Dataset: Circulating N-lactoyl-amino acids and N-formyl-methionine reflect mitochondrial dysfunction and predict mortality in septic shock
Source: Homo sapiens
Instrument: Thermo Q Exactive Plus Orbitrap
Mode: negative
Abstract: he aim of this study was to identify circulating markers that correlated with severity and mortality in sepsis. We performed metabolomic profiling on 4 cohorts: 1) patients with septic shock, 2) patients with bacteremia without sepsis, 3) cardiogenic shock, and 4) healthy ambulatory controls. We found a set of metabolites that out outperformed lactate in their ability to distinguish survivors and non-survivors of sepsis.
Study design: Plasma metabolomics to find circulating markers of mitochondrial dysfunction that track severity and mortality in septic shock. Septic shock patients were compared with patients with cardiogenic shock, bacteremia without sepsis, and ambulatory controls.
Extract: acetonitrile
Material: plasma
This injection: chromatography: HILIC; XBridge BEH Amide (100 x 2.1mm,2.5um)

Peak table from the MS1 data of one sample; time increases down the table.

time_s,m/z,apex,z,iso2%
224,161.082,4.0e5,-,-
224,188.093,4.0e5,-,-
224,273.008,3.9e5,-,-
224,220.115,3.8e5,-,-
224,234.081,3.8e5,-,-
224,74.025,3.7e5,-,-
224,211.098,3.7e5,-,-
224,173.082,3.6e5,-,-
224,126.031,3.6e5,-,-
224,151.007,3.3e5,-,-
224,255.088,3.3e5,-,-
224,130.051,3.3e5,-,-
224,180.012,3.2e5,-,-
224,279.233,3.1e5,-,-
224,129.037,3.1e5,-,-
224,222.077,2.5e5,-,-
224,145.014,2.4e5,-,-
224,132.055,2.3e5,-,-
224,143.035,2.3e5,-,-
224,106.981,2.3e5,-,-
224,127.015,2.2e5,-,-
224,99.046,2.2e5,-,-
224,85.030,2.0e5,-,-
224,309.055,2.0e5,-,-
224,269.176,2.0e5,-,-
224,112.015,1.8e5,-,-
224,347.048,1.8e5,-,-
224,167.066,1.6e5,-,-
224,139.017,1.6e5,-,-
224,257.176,1.6e5,-,-
224,217.035,1.5e5,-,-
224,172.062,1.5e5,-,-
224,112.040,1.4e5,-,-
224,297.048,1.3e5,-,-
224,251.021,1.3e5,-,-
224,445.078,1.2e5,-,-
224,157.087,1.1e5,-,-
224,157.051,1.0e5,-,-
224,157.062,9.8e4,-,-
224,90.011,9.2e4,-,-
224,120.049,9.0e4,-,-
224,171.103,8.9e4,-,-
224,123.056,8.8e4,-,-
224,185.082,8.4e4,-,-
224,91.051,8.4e4,-,-
224,122.025,8.3e4,-,-
224,121.044,8.1e4,-,-
224,140.047,7.4e4,-,-
224,123.045,7.3e4,-,-
224,156.030,7.2e4,-,-
224,133.050,5.8e4,-,-
224,138.031,5.5e4,-,-
224,159.103,5.3e4,-,-
224,155.046,5.2e4,-,-
224,199.098,5.1e4,-,-
224,139.051,4.5e4,-,-
225,195.033,6.3e5,-,-
225,115.040,5.2e5,-,-
225,144.030,4.3e5,-,-
225,180.034,4.2e5,-,-
225,283.264,4.0e5,1,-
225,159.030,3.1e5,-,-
225,253.083,3.0e5,-,-
225,281.249,3.0e5,1,-
225,187.061,2.3e5,-,-
225,186.114,1.9e5,-,-
225,210.033,1.8e5,-,-
225,253.145,1.7e5,-,-
225,295.051,1.6e5,-,-
225,202.109,1.6e5,-,-
225,182.950,1.5e5,-,-
225,189.004,1.3e5,-,-
225,111.045,1.3e5,-,-
225,284.991,1.3e5,-,-
225,233.045,1.1e5,-,-
225,269.212,1.1e5,-,-
225,287.123,1.1e5,-,-
225,143.071,1.0e5,-,-
225,88.041,1.0e5,-,-
225,254.040,9.9e4,-,-
225,450.075,9.1e4,-,-
225,297.243,5.4e4,-,-
225,113.061,4.9e4,-,-
225,241.218,4.3e4,-,-
225,295.808,3.9e4,-,-
225,132.030,3.7e4,-,-
226,349.003,8.0e5,1,-
226,479.229,6.5e5,1,-
226,128.047,3.0e5,-,-
226,158.046,2.8e5,-,-
226,173.997,2.8e5,-,-
226,305.055,2.3e5,-,-
226,263.011,2.3e5,-,-
226,150.056,9.2e4,-,-
226,253.942,7.1e4,-,-
226,307.052,7.0e4,-,-
226,220.887,6.9e4,-,-
226,303.012,5.6e4,-,-
226,227.202,5.6e4,-,-
226,328.002,4.9e4,-,-
226,126.020,4.6e4,-,-
226,102.056,3.9e4,-,-
228,525.035,7.6e5,1,-
228,113.024,5.6e5,-,-
228,278.027,4.1e5,-,-
228,175.025,4.1e5,-,-
228,345.156,3.5e5,1,-
228,100.004,2.7e5,-,-
228,465.305,2.4e5,-,-
228,93.035,1.3e5,-,-
228,92.975,1.1e5,-,-
228,230.023,1.1e5,-,-
228,325.166,1.1e5,-,-
228,557.061,7.8e4,-,-
228,266.061,7.1e4,-,-
228,327.163,6.9e4,-,-
228,289.189,6.9e4,-,-
228,168.041,5.3e4,-,-
228,136.052,4.8e4,-,-
229,232.976,5.7e5,-,-
229,217.108,4.3e5,-,-
229,207.014,4.2e5,-,-
229,233.084,3.8e5,-,-
229,243.160,2.7e5,-,-
229,236.103,2.7e5,-,-
229,267.045,2.5e5,-,-
229,312.909,2.4e5,1,-
229,163.007,2.0e5,-,-
229,320.102,1.8e5,-,-
229,137.024,1.6e5,-,-
229,226.024,1.6e5,-,-
229,328.998,1.1e5,-,-
229,130.087,1.0e5,-,-
229,206.017,9.9e4,-,-
229,259.013,9.8e4,-,-
229,143.131,9.5e4,-,-
229,277.145,8.7e4,-,-
229,244.041,8.5e4,-,-
229,391.209,7.6e4,-,-
229,232.087,7.3e4,-,-
229,309.652,6.6e4,-,-
229,291.991,5.5e4,-,-
229,278.938,5.0e4,-,-
229,110.036,4.8e4,-,-
229,136.040,3.7e4,-,-
230,181.072,3.7e5,-,-
230,100.023,3.5e5,-,-
230,242.044,2.4e5,-,-
230,303.002,1.8e5,-,-
230,251.095,1.5e5,-,-
230,144.103,1.1e5,-,-
230,271.130,9.7e4,-,-
230,355.068,9.0e4,-,-
230,110.025,8.7e4,-,-
230,96.960,7.4e4,-,-
230,177.041,6.8e4,-,-
231,464.302,7.8e5,-,-
231,229.119,6.9e5,-,-
231,597.365,6.1e5,1,-
231,210.932,4.6e5,-,-
231,160.936,4.4e5,-,-
231,193.035,2.8e5,-,-
231,539.250,2.3e5,-,-
231,121.051,2.3e5,-,-
231,227.104,2.3e5,-,-
231,253.093,2.0e5,-,-
231,144.013,1.9e5,-,-
231,429.083,1.8e5,-,-
231,262.039,1.7e5,-,-
231,158.939,1.4e5,-,-
231,209.934,1.3e5,-,-
231,234.931,1.2e5,-,-
231,168.832,1.2e5,-,-
231,286.912,9.5e4,-,-
231,248.064,7.7e4,-,-
231,411.055,7.0e4,-,-
231,254.104,6.2e4,-,-
231,197.046,5.7e4,-,-
231,102.038,4.3e4,-,-
231,112.896,3.8e4,-,-
232,164.840,7.6e5,-,-
232,315.042,7.0e5,1,-
232,213.017,6.3e5,-,-
232,220.971,4.6e5,-,-
232,201.027,4.6e5,-,-
232,132.900,4.1e5,-,-
232,267.124,3.6e5,-,-
232,509.276,3.6e5,-,-
232,141.042,3.3e5,-,-
232,166.835,3.0e5,-,-
232,115.015,2.8e5,-,-
232,308.078,2.6e5,-,-
232,137.892,2.6e5,-,-
232,219.037,2.4e5,-,-
232,215.015,2.3e5,-,-
232,140.913,2.3e5,-,-
232,343.995,2.2e5,-,-
232,298.043,2.0e5,-,-
232,222.968,1.8e5,-,-
232,238.913,1.8e5,-,-
232,195.906,1.6e5,-,-
232,235.069,1.5e5,-,-
232,231.028,1.4e5,-,-
232,117.929,1.3e5,-,-
232,267.073,1.3e5,-,-
232,172.019,1.3e5,-,-
232,174.077,1.2e5,-,-
232,166.984,1.1e5,-,-
232,332.077,1.0e5,-,-
232,307.119,9.9e4,-,-
232,251.945,9.8e4,-,-
232,261.001,9.3e4,-,-
232,275.036,9.1e4,-,-
232,442.142,8.5e4,-,-
232,221.035,8.4e4,-,-
232,161.842,8.4e4,-,-
232,500.279,7.9e4,-,-
232,171.832,7.0e4,-,-
232,316.890,6.9e4,-,-
232,159.845,6.9e4,-,-
232,156.044,6.8e4,-,-
232,476.183,6.5e4,-,-
232,138.890,6.3e4,-,-
232,123.902,6.3e4,-,-
232,146.051,6.0e4,-,-
232,301.052,5.7e4,-,-
232,273.092,5.5e4,-,-
232,398.105,5.4e4,-,-
232,300.067,5.4e4,-,-
232,196.904,5.3e4,-,-
232,114.934,5.0e4,-,-
232,114.031,4.6e4,-,-
232,94.005,3.5e4,-,-
234,227.129,8.1e5,-,-
234,150.887,8.0e5,-,-
234,84.951,6.8e5,-,-
234,525.271,6.6e5,1,-
234,229.049,6.2e5,1,32
234,210.842,5.7e5,-,-
234,266.804,5.1e5,-,-
234,255.160,4.7e5,1,-
234,157.027,4.4e5,-,-
234,276.978,4.0e5,-,-
234,98.967,3.7e5,-,-
234,154.881,3.2e5,-,-
234,197.808,3.2e5,-,-
234,158.021,2.9e5,-,-
234,195.811,2.7e5,-,-
234,284.775,2.5e5,-,-
234,174.964,2.4e5,-,-
234,147.047,2.2e5,-,-
234,201.035,2.0e5,-,-
234,249.061,1.9e5,-,-
234,278.975,1.5e5,-,-
234,159.024,1.4e5,-,-
234,239.129,1.3e5,-,-
234,269.051,1.3e5,-,-
234,142.910,1.3e5,-,-
234,148.991,1.2e5,-,-
234,226.816,1.1e5,-,-
234,176.961,9.8e4,-,-
234,291.137,9.7e4,-,-
234,186.077,9.3e4,-,-
234,294.994,9.3e4,-,-
234,128.999,8.8e4,-,-
234,224.819,8.8e4,-,-
234,166.861,8.7e4,-,-
234,153.869,8.6e4,-,-
234,344.731,8.5e4,-,-
234,275.982,8.4e4,-,-
234,168.858,8.3e4,-,-
234,569.250,7.8e4,-,-
234,277.978,7.0e4,-,-
234,228.814,6.5e4,-,-
234,155.866,6.3e4,-,-
234,271.041,5.9e4,-,-
234,373.102,5.9e4,-,-
234,288.769,5.8e4,-,-
234,402.690,5.8e4,-,-
234,502.633,5.7e4,-,-
234,87.020,5.6e4,-,-
234,267.160,5.6e4,-,-
234,143.021,5.4e4,-,-
234,173.057,5.1e4,-,-
234,161.009,4.2e4,-,-
235,268.801,8.3e5,-,-
235,251.129,7.5e5,-,-
235,241.145,6.5e5,-,-
235,270.798,5.8e5,-,-
235,229.145,4.9e5,1,-
235,199.038,4.8e5,-,-
235,208.845,4.2e5,-,-
235,173.004,3.6e5,-,-
235,509.040,3.5e5,-,-
235,212.840,2.9e5,-,-
235,326.760,2.4e5,-,-
235,328.757,2.0e5,-,-
235,130.957,1.9e5,-,-
235,286.772,1.9e5,-,-
235,199.805,1.8e5,-,-
235,272.795,1.7e5,-,-
235,261.089,1.6e5,-,-
235,282.778,1.4e5,-,-
235,169.834,1.3e5,-,-
235,324.763,1.3e5,-,-
235,167.837,1.2e5,-,-
235,329.923,1.2e5,-,-
235,249.113,1.1e5,-,-
235,233.103,1.1e5,-,-
235,175.001,1.0e5,-,-
235,386.716,9.6e4,-,-
235,173.046,8.9e4,-,-
235,329.153,8.2e4,-,-
235,132.954,7.8e4,-,-
235,444.674,7.3e4,-,-
235,442.677,7.2e4,-,-
235,388.713,6.6e4,-,-
235,340.737,6.2e4,-,-
235,446.671,4.6e4,-,-
235,171.139,4.3e4,-,-
235,237.003,4.2e4,-,-
235,576.566,3.9e4,-,-
235,189.077,3.4e4,-,-
236,330.919,5.1e5,-,-
236,325.081,3.7e5,-,-
236,332.916,2.0e5,1,-
236,226.060,1.3e5,-,-
236,327.079,1.2e5,-,-
236,342.734,1.1e5,-,-
236,384.719,1.0e5,-,-
236,330.754,1.0e5,-,-
236,400.692,5.7e4,-,-
236,382.722,5.2e4,-,-
236,140.047,3.9e4,-,-
236,170.057,3.5e4,-,-
236,462.645,3.3e4,-,-
238,160.062,3.7e5,-,-
238,211.047,2.4e5,-,-
238,184.062,9.9e4,-,-
238,83.050,8.8e4,-,-
238,172.098,6.9e4,-,-
239,143.035,1.3e5,-,-
239,109.041,8.4e4,-,-
239,221.067,4.1e4,-,-
239,120.057,3.5e4,-,-
239,116.072,2.9e4,-,-
239,174.887,2.8e4,-,-
240,232.976,5.6e5,-,-
240,131.071,2.8e5,-,-
240,74.962,8.9e4,-,-
240,132.921,8.5e4,-,-
240,248.838,5.4e4,-,-
240,134.918,5.3e4,-,-
240,214.884,4.1e4,-,-
240,141.011,3.8e4,-,-
240,212.887,3.7e4,-,-
240,123.056,2.8e4,-,-
241,99.007,1.3e5,-,-
241,118.970,7.2e4,-,-
241,172.958,5.5e4,-,-
241,185.022,5.5e4,-,-
241,181.009,5.3e4,-,-
241,156.001,3.3e4,-,-
243,539.250,5.4e5,-,-
243,119.947,3.2e5,-,-
243,158.003,1.5e5,-,-
243,376.959,1.4e5,-,-
243,167.932,8.7e4,-,-
243,436.914,6.7e4,-,-
243,223.020,4.1e4,-,-
243,102.056,3.5e4,-,-
244,165.019,7.3e5,-,-
244,243.018,4.9e5,-,-
244,319.000,4.3e5,-,-
244,91.028,3.9e5,-,-
244,443.156,3.2e5,-,-
244,285.086,3.0e5,-,-
244,116.050,2.7e5,-,-
244,239.059,2.4e5,-,-
244,320.997,2.2e5,-,-
244,378.956,1.4e5,-,-
244,308.078,1.2e5,-,-
244,283.023,1.0e5,-,-
245,147.030,6.0e5,-,-
245,541.266,4.4e5,-,-
245,370.999,4.1e5,-,-
245,487.113,2.2e5,-,-
245,351.013,2.2e5,-,-
245,235.045,2.0e5,-,-
245,182.032,2.0e5,-,-
245,429.155,1.6e5,-,-
245,262.986,1.4e5,-,-
245,247.063,1.2e5,-,-
245,407.172,8.0e4,-,-
246,207.058,5.6e5,-,-
246,257.035,5.6e5,-,-
246,277.015,4.5e5,-,-
246,270.975,4.4e5,-,-
246,277.074,4.3e5,-,-
246,470.087,3.2e5,-,-
